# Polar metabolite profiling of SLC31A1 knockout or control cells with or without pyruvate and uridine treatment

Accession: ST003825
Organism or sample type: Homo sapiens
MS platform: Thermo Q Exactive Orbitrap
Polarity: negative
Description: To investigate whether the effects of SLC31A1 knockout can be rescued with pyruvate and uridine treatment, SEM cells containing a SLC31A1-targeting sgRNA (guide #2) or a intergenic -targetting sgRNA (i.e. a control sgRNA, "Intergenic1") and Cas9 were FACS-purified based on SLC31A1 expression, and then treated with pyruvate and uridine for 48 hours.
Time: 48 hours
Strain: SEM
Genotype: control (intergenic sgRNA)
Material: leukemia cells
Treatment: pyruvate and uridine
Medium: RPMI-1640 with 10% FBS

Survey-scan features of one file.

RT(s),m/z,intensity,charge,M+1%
487,134.988,6.1e5,-,-
487,364.041,3.4e5,-,-
487,316.036,2.9e5,-,-
487,72.993,2.9e5,-,-
487,223.046,2.2e5,-,-
487,305.032,1.9e5,-,-
487,404.044,1.8e5,-,-
487,292.086,1.7e5,-,-
488,86.001,4.4e5,-,-
488,348.057,2.6e5,-,-
488,403.061,2.2e5,-,-
488,351.094,2.2e5,-,-
488,409.043,1.7e5,-,-
488,586.993,1.3e5,-,-
489,313.019,1.6e5,-,-
490,288.041,5.0e5,-,-
490,112.988,4.5e5,-,-
490,299.022,3.7e5,-,-
490,323.079,2.9e5,-,-
490,192.040,2.7e5,-,-
490,366.056,2.3e5,-,-
490,506.981,1.9e5,-,-
490,262.057,1.8e5,-,-
490,318.036,1.5e5,-,-
490,366.971,1.5e5,-,-
490,405.029,1.4e5,-,-
490,251.030,1.1e5,-,-
490,433.062,1.1e5,-,-
491,160.025,1.5e6,-,-
491,235.046,7.8e5,1,16
491,140.983,6.6e5,-,-
491,100.040,4.7e5,-,-
491,183.007,3.7e5,-,-
491,228.010,2.8e5,-,-
491,172.025,2.6e5,-,-
491,362.053,2.4e5,-,-
491,379.033,1.6e5,-,-
491,331.029,1.5e5,-,-
491,352.056,1.5e5,-,-
491,387.057,1.5e5,-,-
491,321.082,1.5e5,-,-
491,318.066,1.4e5,-,-
491,467.084,1.4e5,-,-
491,407.062,1.2e5,-,-
491,249.042,1.2e5,-,-
491,322.083,1.1e5,-,-
492,323.043,5.0e5,1,8
492,345.028,3.3e5,-,-
492,358.040,1.6e5,1,12
492,374.081,1.5e5,-,-
493,144.969,1.6e6,-,-
493,191.039,1.3e6,-,-
493,145.034,5.1e5,-,-
493,379.069,2.4e5,-,-
493,88.012,2.3e5,-,-
493,222.992,1.7e5,-,-
493,91.022,1.6e5,-,-
493,381.049,1.6e5,-,-
493,361.059,1.5e5,-,-
493,274.057,1.5e5,-,-
493,309.083,1.3e5,-,-
493,290.069,1.3e5,-,-
493,344.031,1.3e5,-,-
493,333.063,1.1e5,-,-
493,263.088,1.1e5,-,-
493,248.049,1.0e5,-,-
494,664.120,8.4e4,1,37
494,305.052,1.2e6,-,-
494,151.004,1.0e6,-,-
494,373.078,7.9e5,-,-
494,317.033,6.9e5,-,-
494,334.058,4.3e5,-,-
494,563.950,2.0e5,1,47
494,292.068,1.9e5,-,-
494,366.074,1.1e5,-,-
494,316.067,1.1e5,-,-
494,250.065,1.0e5,-,-
494,356.056,1.0e5,-,-
494,289.056,7.7e4,-,-
494,247.995,7.6e4,-,-
495,351.038,2.5e5,-,-
495,320.063,2.5e5,-,-
495,477.069,1.2e5,-,-
496,139.985,1.1e6,-,-
496,201.041,5.7e5,-,-
496,253.057,3.1e5,-,-
496,148.994,3.1e5,-,-
496,166.015,2.5e5,-,-
496,290.041,1.5e5,-,-
496,375.075,1.5e5,-,-
496,185.987,1.2e5,-,-
496,465.069,1.2e5,-,-
496,367.089,1.1e5,-,-
496,303.049,1.1e5,-,-
496,447.060,9.8e4,-,-
496,329.051,9.1e4,-,-
496,350.041,9.1e4,-,-
496,328.992,8.7e4,-,-
496,304.038,8.7e4,-,-
496,354.057,8.6e4,-,-
